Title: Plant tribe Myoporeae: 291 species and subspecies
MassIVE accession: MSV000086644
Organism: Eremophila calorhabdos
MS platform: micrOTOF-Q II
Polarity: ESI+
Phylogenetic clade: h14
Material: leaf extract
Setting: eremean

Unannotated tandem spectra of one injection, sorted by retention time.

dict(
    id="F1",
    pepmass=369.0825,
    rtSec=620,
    mass_to_charge=[135.044, 149.023, 151.075, 152.078, 173.059, 201.054, 339.127],
    RelativeIntensity=[171, 139, 999, 86, 44, 52, 73]
)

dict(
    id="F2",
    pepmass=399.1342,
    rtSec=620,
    mass_to_charge=[135.043, 143.049, 149.024, 151.076, 173.060, 181.086, 182.089, 201.055, 202.057, 203.069, 369.135],
    RelativeIntensity=[148, 154, 221, 51, 154, 999, 91, 279, 41, 53, 86]
)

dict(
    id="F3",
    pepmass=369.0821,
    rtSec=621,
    mass_to_charge=[135.045, 149.024, 151.076, 152.079, 173.058, 339.123],
    RelativeIntensity=[198, 142, 999, 105, 59, 75]
)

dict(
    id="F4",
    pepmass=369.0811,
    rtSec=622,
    mass_to_charge=[135.046, 143.049, 149.023, 151.076, 152.079, 173.058, 201.057, 203.069, 339.120],
    RelativeIntensity=[168, 45, 116, 999, 87, 48, 40, 40, 71]
)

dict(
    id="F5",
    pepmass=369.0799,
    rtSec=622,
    mass_to_charge=[135.045, 143.049, 149.023, 151.076, 152.079, 173.058, 201.057, 339.123],
    RelativeIntensity=[192, 44, 147, 999, 88, 74, 47, 49]
)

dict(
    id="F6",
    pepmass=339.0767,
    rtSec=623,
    mass_to_charge=[93.033, 121.025, 123.044, 135.042, 149.023, 150.025, 151.039, 161.059, 189.052, 251.065, 309.080, 339.081],
    RelativeIntensity=[41, 46, 51, 120, 999, 106, 172, 88, 118, 54, 48, 68]
)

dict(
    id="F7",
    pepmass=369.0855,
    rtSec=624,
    mass_to_charge=[135.044, 143.048, 149.024, 151.076, 152.079, 173.061, 201.056, 339.119],
    RelativeIntensity=[231, 48, 152, 999, 113, 69, 62, 49]
)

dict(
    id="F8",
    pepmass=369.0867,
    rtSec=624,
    mass_to_charge=[135.044, 149.023, 151.076, 152.079, 173.059, 201.056, 339.122],
    RelativeIntensity=[260, 193, 999, 78, 61, 49, 70]
)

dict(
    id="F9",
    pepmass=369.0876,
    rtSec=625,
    mass_to_charge=[135.044, 143.049, 149.024, 151.076, 152.080, 165.054, 173.058, 201.055, 339.120],
    RelativeIntensity=[400, 50, 256, 999, 92, 49, 91, 72, 56]
)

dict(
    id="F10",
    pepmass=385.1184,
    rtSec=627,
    mass_to_charge=[135.044, 136.049, 149.025, 151.037, 151.075, 157.069, 165.055, 173.062, 189.053, 191.107, 201.052, 203.070, 204.072, 219.067, 219.105, 302.083, 333.113, 339.122],
    RelativeIntensity=[197, 87, 999, 225, 318, 99, 324, 95, 92, 165, 139, 825, 95, 103, 186, 65, 83, 110]
)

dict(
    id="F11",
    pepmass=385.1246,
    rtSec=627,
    mass_to_charge=[81.032, 135.044, 143.054, 149.023, 151.040, 151.073, 157.066, 165.054, 173.065, 189.086, 191.105, 201.056, 203.072, 204.076, 219.103, 308.097, 320.098, 339.122],
    RelativeIntensity=[68, 168, 59, 999, 104, 277, 59, 246, 66, 91, 160, 126, 735, 189, 67, 116, 62, 94]
)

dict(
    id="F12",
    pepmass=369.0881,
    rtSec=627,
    mass_to_charge=[135.044, 136.048, 143.050, 149.023, 151.076, 152.080, 161.061, 165.055, 173.060, 177.055, 189.053, 201.056, 219.063, 339.117],
    RelativeIntensity=[536, 55, 47, 345, 999, 85, 49, 60, 136, 42, 55, 101, 63, 66]
)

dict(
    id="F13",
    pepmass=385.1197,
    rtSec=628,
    mass_to_charge=[81.033, 135.046, 145.064, 149.024, 151.075, 160.090, 161.056, 165.054, 173.056, 189.055, 191.106, 201.052, 203.070, 204.074, 219.094, 298.082, 308.098, 321.103],
    RelativeIntensity=[97, 124, 73, 904, 293, 75, 108, 285, 77, 89, 173, 94, 999, 95, 140, 84, 119, 65]
)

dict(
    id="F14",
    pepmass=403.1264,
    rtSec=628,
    mass_to_charge=[131.049, 135.041, 143.051, 143.085, 145.059, 149.023, 165.055, 181.087, 182.093, 183.091, 191.074, 203.069, 204.072, 219.098, 220.134, 221.081, 222.085, 341.153],
    RelativeIntensity=[69, 57, 50, 62, 47, 198, 999, 75, 52, 67, 83, 619, 98, 102, 47, 779, 119, 49]
)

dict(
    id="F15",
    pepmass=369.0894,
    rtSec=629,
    mass_to_charge=[135.045, 143.048, 149.024, 151.075, 152.079, 165.054, 173.061, 201.054, 339.122],
    RelativeIntensity=[420, 57, 273, 999, 84, 86, 101, 84, 62]
)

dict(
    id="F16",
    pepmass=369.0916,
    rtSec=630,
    mass_to_charge=[135.044, 136.046, 143.049, 149.023, 151.075, 152.078, 165.055, 173.058, 201.054, 219.063, 339.119],
    RelativeIntensity=[347, 46, 50, 227, 999, 85, 88, 84, 72, 44, 59]
)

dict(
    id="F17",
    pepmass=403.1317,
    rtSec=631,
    mass_to_charge=[99.047, 131.049, 149.023, 150.027, 161.060, 165.056, 181.085, 182.085, 183.090, 188.086, 203.067, 219.100, 220.108, 221.079, 237.111, 238.111],
    RelativeIntensity=[98, 112, 319, 56, 65, 338, 53, 93, 54, 48, 163, 999, 126, 177, 329, 56]
)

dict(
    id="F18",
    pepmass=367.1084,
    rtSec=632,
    mass_to_charge=[135.044, 143.047, 149.024, 151.075, 165.055, 173.059, 201.054, 339.122],
    RelativeIntensity=[235, 42, 140, 999, 87, 58, 61, 63]
)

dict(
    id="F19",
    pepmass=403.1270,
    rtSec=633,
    mass_to_charge=[99.042, 131.046, 149.024, 161.057, 165.054, 188.083, 207.100, 219.101, 220.103, 221.077, 237.114],
    RelativeIntensity=[68, 54, 258, 53, 233, 60, 51, 999, 127, 57, 268]
)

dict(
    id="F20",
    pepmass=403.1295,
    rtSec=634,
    mass_to_charge=[99.043, 131.048, 149.023, 150.029, 151.077, 165.055, 182.087, 183.088, 219.101, 220.105, 221.082, 237.115, 238.115],
    RelativeIntensity=[41, 89, 333, 78, 44, 203, 55, 52, 999, 113, 74, 339, 45]
)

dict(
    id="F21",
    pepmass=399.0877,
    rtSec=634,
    mass_to_charge=[135.044, 143.048, 149.023, 151.075, 165.054, 173.060, 179.036, 181.086, 182.090, 201.055, 203.069, 369.131],
    RelativeIntensity=[172, 193, 248, 256, 47, 184, 53, 999, 98, 311, 81, 95]
)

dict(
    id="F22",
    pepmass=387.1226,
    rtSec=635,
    mass_to_charge=[135.044, 136.050, 149.024, 150.025, 151.039, 151.075, 165.054, 173.059, 187.072, 189.058, 201.052, 203.077, 203.101, 217.086, 219.066, 219.102, 220.101, 339.118],
    RelativeIntensity=[233, 67, 999, 83, 106, 319, 311, 60, 56, 61, 134, 77, 108, 99, 64, 227, 85, 85]
)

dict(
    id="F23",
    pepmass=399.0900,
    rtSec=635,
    mass_to_charge=[135.043, 143.049, 149.023, 151.076, 165.055, 173.059, 179.035, 181.086, 182.089, 201.055, 202.059, 203.073, 369.132],
    RelativeIntensity=[249, 146, 229, 234, 74, 195, 51, 999, 115, 269, 47, 65, 94]
)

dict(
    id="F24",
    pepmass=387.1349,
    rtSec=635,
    mass_to_charge=[81.032, 135.043, 149.023, 150.027, 151.039, 151.076, 161.093, 165.056, 189.054, 201.055, 203.105, 219.066, 219.101, 219.167, 220.103, 308.097, 333.104, 339.121],
    RelativeIntensity=[77, 243, 999, 83, 90, 322, 56, 229, 84, 149, 108, 67, 193, 57, 94, 57, 57, 96]
)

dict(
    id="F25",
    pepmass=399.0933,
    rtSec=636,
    mass_to_charge=[135.044, 143.051, 149.023, 151.076, 165.054, 173.060, 179.036, 181.086, 182.091, 201.056, 203.072, 249.071, 369.135],
    RelativeIntensity=[232, 154, 261, 234, 136, 204, 68, 999, 104, 254, 82, 56, 108]
)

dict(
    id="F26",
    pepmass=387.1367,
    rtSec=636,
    mass_to_charge=[81.034, 135.045, 149.023, 150.027, 151.038, 151.075, 161.094, 165.055, 189.054, 189.087, 201.055, 203.071, 203.108, 217.087, 219.065, 219.103, 308.101, 339.117],
    RelativeIntensity=[68, 128, 999, 124, 79, 237, 68, 339, 113, 79, 115, 57, 244, 81, 86, 68, 68, 123]
)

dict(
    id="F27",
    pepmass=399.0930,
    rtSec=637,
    mass_to_charge=[135.043, 136.048, 143.050, 149.024, 151.076, 165.054, 173.060, 179.033, 181.086, 182.090, 201.054, 202.059, 203.072, 249.076, 338.121, 369.135],
    RelativeIntensity=[314, 41, 155, 295, 253, 86, 205, 110, 999, 101, 328, 60, 97, 57, 44, 98]
)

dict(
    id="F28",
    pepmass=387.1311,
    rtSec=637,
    mass_to_charge=[81.033, 135.042, 136.050, 149.023, 150.027, 151.041, 151.076, 161.097, 165.054, 175.072, 201.054, 203.069, 203.103, 217.087, 219.063, 219.098, 308.106, 339.123],
    RelativeIntensity=[56, 109, 60, 999, 124, 78, 233, 76, 169, 59, 108, 63, 109, 69, 62, 58, 95, 83]
)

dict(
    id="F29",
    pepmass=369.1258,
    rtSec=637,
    mass_to_charge=[135.044, 149.024, 151.076, 152.078, 165.054, 173.059, 201.055, 339.122],
    RelativeIntensity=[136, 107, 999, 95, 74, 50, 47, 56]
)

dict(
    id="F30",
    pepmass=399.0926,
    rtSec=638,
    mass_to_charge=[135.044, 143.050, 149.024, 151.074, 165.056, 173.060, 179.035, 181.086, 182.088, 201.055, 203.071, 249.074, 369.134],
    RelativeIntensity=[250, 137, 200, 210, 83, 221, 131, 999, 107, 245, 88, 47, 94]
)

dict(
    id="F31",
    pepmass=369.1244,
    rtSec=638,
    mass_to_charge=[135.044, 149.023, 151.075, 152.078, 165.055, 173.060, 201.053, 339.121],
    RelativeIntensity=[132, 101, 999, 79, 75, 42, 52, 52]
)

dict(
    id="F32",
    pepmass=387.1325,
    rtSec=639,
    mass_to_charge=[135.044, 136.049, 149.023, 150.024, 151.041, 151.077, 161.095, 165.054, 172.086, 173.063, 189.055, 189.088, 201.053, 203.106, 217.084, 219.061, 308.103, 339.129],
    RelativeIntensity=[249, 64, 999, 120, 105, 168, 75, 235, 71, 51, 61, 42, 217, 179, 79, 61, 45, 71]
)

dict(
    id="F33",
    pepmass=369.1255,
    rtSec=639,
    mass_to_charge=[135.044, 149.023, 151.076, 152.079, 165.055, 173.060, 201.056, 339.122],
    RelativeIntensity=[170, 104, 999, 99, 85, 44, 47, 56]
)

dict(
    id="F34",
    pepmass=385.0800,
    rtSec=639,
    mass_to_charge=[135.044, 149.023, 151.041, 151.074, 161.092, 165.057, 172.087, 173.062, 189.053, 201.054, 203.106, 217.082, 219.068, 255.067, 263.064, 293.078, 308.096, 319.068],
    RelativeIntensity=[280, 999, 76, 168, 67, 190, 51, 55, 78, 218, 117, 47, 94, 48, 48, 49, 50, 53]
)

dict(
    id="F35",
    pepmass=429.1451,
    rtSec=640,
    mass_to_charge=[145.064, 149.019, 165.053, 173.061, 179.034, 180.035, 181.086, 182.093, 195.067, 203.067, 231.068, 233.077, 399.137, 400.167],
    RelativeIntensity=[42, 56, 179, 140, 270, 55, 999, 141, 47, 182, 211, 69, 92, 45]
)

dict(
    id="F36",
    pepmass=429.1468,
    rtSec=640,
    mass_to_charge=[149.018, 165.055, 173.058, 179.033, 181.085, 182.091, 203.068, 231.062, 233.085, 399.138, 429.150],
    RelativeIntensity=[50, 96, 135, 169, 999, 85, 139, 169, 75, 142, 125]
)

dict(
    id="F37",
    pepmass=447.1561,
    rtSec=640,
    mass_to_charge=[165.055, 179.034, 180.036, 181.086, 191.109, 195.063, 202.098, 203.073, 219.065, 219.098, 231.063, 233.115, 261.080, 368.135, 369.128, 380.126, 399.144, 429.156],
    RelativeIntensity=[234, 999, 117, 415, 119, 108, 132, 90, 108, 126, 328, 104, 111, 169, 81, 102, 126, 175]
)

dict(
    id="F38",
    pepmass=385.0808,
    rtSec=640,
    mass_to_charge=[135.044, 149.024, 150.027, 151.041, 151.074, 165.056, 173.062, 189.054, 201.052, 203.109, 217.048, 219.065, 255.069, 291.059, 319.059, 321.075, 337.065],
    RelativeIntensity=[201, 999, 51, 73, 101, 120, 59, 42, 140, 60, 42, 76, 40, 41, 52, 41, 69]
)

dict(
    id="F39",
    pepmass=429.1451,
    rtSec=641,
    mass_to_charge=[165.054, 173.060, 179.035, 181.086, 182.089, 195.066, 203.070, 231.065, 232.070, 233.074, 399.140, 429.151],
    RelativeIntensity=[141, 132, 242, 999, 114, 42, 138, 186, 42, 70, 127, 107]
)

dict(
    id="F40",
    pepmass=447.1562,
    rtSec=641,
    mass_to_charge=[165.054, 166.058, 179.034, 180.036, 181.085, 191.109, 195.062, 202.101, 219.061, 219.102, 231.066, 232.065, 233.119, 261.078, 368.132, 380.130, 399.136, 429.150],
    RelativeIntensity=[297, 77, 999, 107, 559, 81, 101, 88, 105, 87, 344, 71, 172, 57, 146, 56, 254, 207]
)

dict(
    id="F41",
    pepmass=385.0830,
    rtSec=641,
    mass_to_charge=[135.045, 143.048, 149.024, 150.027, 151.040, 151.073, 165.055, 173.059, 189.056, 199.041, 201.054, 217.049, 219.067, 255.065, 291.062, 319.062, 337.077, 339.120],
    RelativeIntensity=[238, 52, 999, 127, 76, 81, 186, 57, 101, 67, 191, 59, 77, 74, 54, 78, 68, 74]
)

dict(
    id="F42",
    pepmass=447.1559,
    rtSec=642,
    mass_to_charge=[165.055, 166.060, 179.034, 181.084, 191.106, 195.065, 202.098, 219.064, 219.104, 231.065, 232.067, 233.081, 233.115, 247.099, 261.079, 368.127, 399.142, 429.152],
    RelativeIntensity=[262, 73, 999, 498, 80, 69, 173, 89, 111, 308, 61, 69, 162, 68, 72, 185, 161, 132]
)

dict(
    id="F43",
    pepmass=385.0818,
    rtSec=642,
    mass_to_charge=[135.042, 149.025, 150.028, 151.039, 151.078, 165.057, 173.061, 189.052, 199.039, 201.053, 202.068, 217.046, 219.063, 255.067, 265.086, 319.053, 337.063, 349.084],
    RelativeIntensity=[205, 999, 69, 111, 92, 165, 100, 84, 60, 188, 62, 89, 66, 98, 58, 62, 83, 62]
)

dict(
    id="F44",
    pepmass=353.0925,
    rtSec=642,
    mass_to_charge=[135.044, 136.047, 149.025, 323.088],
    RelativeIntensity=[999, 104, 110, 62]
)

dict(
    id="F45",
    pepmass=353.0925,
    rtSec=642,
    mass_to_charge=[135.044, 136.047, 149.022, 323.092],
    RelativeIntensity=[999, 102, 113, 66]
)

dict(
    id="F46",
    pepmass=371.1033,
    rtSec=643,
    mass_to_charge=[135.045, 136.047, 143.048, 149.023, 150.028, 151.075, 152.079, 157.063, 165.055, 166.059, 173.060, 187.074, 201.055, 203.071, 323.094, 339.124],
    RelativeIntensity=[757, 104, 49, 917, 98, 999, 192, 89, 493, 52, 58, 54, 167, 51, 91, 59]
)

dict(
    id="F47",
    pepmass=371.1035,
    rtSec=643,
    mass_to_charge=[135.044, 136.048, 149.023, 150.027, 151.038, 151.076, 152.079, 157.065, 165.055, 166.056, 173.058, 187.077, 201.056, 293.079, 305.083, 323.093],
    RelativeIntensity=[629, 91, 999, 104, 92, 392, 70, 105, 302, 51, 61, 51, 89, 42, 51, 77]
)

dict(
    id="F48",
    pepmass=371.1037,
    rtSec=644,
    mass_to_charge=[135.044, 136.048, 149.024, 150.026, 151.039, 151.076, 157.065, 165.055, 166.058, 173.058, 187.074, 189.056, 201.056, 219.067, 305.082, 323.089],
    RelativeIntensity=[556, 84, 999, 91, 59, 201, 101, 225, 45, 45, 72, 50, 121, 42, 59, 70]
)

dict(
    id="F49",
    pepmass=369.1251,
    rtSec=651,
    mass_to_charge=[135.044, 136.049, 149.023, 151.039, 151.075, 152.079, 157.065, 165.054, 166.058, 173.059, 187.076, 201.055, 203.068, 323.092, 333.111, 339.121],
    RelativeIntensity=[999, 59, 676, 44, 480, 51, 68, 829, 64, 45, 57, 100, 46, 60, 52, 46]
)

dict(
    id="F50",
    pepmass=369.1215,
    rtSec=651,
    mass_to_charge=[135.044, 136.047, 149.024, 151.038, 151.076, 152.078, 157.064, 165.055, 166.059, 173.060, 187.078, 189.055, 201.055, 305.081, 323.089, 333.114, 339.123],
    RelativeIntensity=[999, 69, 750, 49, 689, 69, 60, 752, 83, 59, 45, 44, 145, 45, 45, 51, 53]
)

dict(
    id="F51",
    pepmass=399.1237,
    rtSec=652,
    mass_to_charge=[115.055, 135.045, 143.049, 149.024, 151.074, 165.055, 166.058, 173.061, 181.086, 182.090, 201.055, 203.070, 369.137],
    RelativeIntensity=[41, 162, 148, 187, 145, 434, 47, 211, 999, 119, 289, 57, 64]
)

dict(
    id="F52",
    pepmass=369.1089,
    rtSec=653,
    mass_to_charge=[135.044, 136.047, 143.048, 149.023, 151.039, 151.075, 152.079, 157.066, 165.055, 166.057, 173.061, 187.075, 201.057, 203.069, 305.079, 323.094, 333.113, 339.120],
    RelativeIntensity=[999, 79, 50, 917, 59, 882, 85, 93, 720, 73, 68, 62, 117, 62, 56, 75, 59, 77]
)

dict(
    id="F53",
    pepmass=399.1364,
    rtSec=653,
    mass_to_charge=[135.045, 143.049, 149.023, 151.076, 165.055, 173.059, 181.086, 182.089, 201.054, 203.069, 369.128],
    RelativeIntensity=[112, 171, 228, 108, 400, 213, 999, 88, 302, 67, 96]
)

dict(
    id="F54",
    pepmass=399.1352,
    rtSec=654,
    mass_to_charge=[135.044, 143.049, 149.023, 151.077, 165.056, 166.058, 173.060, 181.086, 182.089, 201.054, 203.069, 369.131],
    RelativeIntensity=[190, 148, 187, 73, 309, 44, 137, 999, 93, 278, 64, 88]
)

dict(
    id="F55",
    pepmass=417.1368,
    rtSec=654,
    mass_to_charge=[135.044, 149.023, 150.023, 151.037, 165.053, 166.060, 181.084, 195.068, 201.055, 202.092, 203.065, 219.067, 233.115, 328.098, 338.114, 350.111, 354.137, 369.139],
    RelativeIntensity=[165, 999, 92, 202, 167, 142, 347, 153, 220, 183, 104, 133, 186, 110, 118, 84, 96, 164]
)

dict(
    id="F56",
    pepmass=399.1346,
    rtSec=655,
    mass_to_charge=[135.044, 143.049, 149.023, 151.074, 165.054, 173.059, 181.086, 182.091, 201.055, 203.068, 369.131],
    RelativeIntensity=[172, 147, 227, 64, 276, 163, 999, 87, 276, 66, 84]
)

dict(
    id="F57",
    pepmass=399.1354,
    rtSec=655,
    mass_to_charge=[135.045, 143.050, 149.023, 151.075, 165.055, 173.060, 181.086, 182.089, 201.054, 202.057, 203.070, 369.131, 399.141],
    RelativeIntensity=[254, 131, 215, 68, 217, 194, 999, 105, 279, 41, 50, 96, 87]
)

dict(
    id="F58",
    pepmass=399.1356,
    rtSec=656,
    mass_to_charge=[135.044, 143.048, 149.024, 151.074, 165.055, 173.059, 181.086, 182.089, 201.054, 203.070, 369.133],
    RelativeIntensity=[244, 158, 199, 52, 151, 187, 999, 107, 288, 53, 93]
)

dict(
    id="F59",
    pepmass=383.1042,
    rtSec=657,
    mass_to_charge=[135.046, 136.050, 143.048, 149.023, 150.029, 151.050, 165.055, 167.065, 171.061, 173.059, 201.053, 203.067, 293.084, 293.128, 305.080, 323.094, 353.106, 383.108],
    RelativeIntensity=[836, 86, 132, 640, 91, 135, 999, 81, 76, 142, 288, 75, 106, 92, 99, 135, 124, 143]
)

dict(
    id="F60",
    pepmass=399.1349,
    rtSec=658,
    mass_to_charge=[135.044, 143.049, 149.023, 165.056, 173.059, 181.086, 182.088, 195.066, 201.055, 203.068, 369.134],
    RelativeIntensity=[264, 142, 224, 40, 160, 999, 100, 41, 259, 55, 91]
)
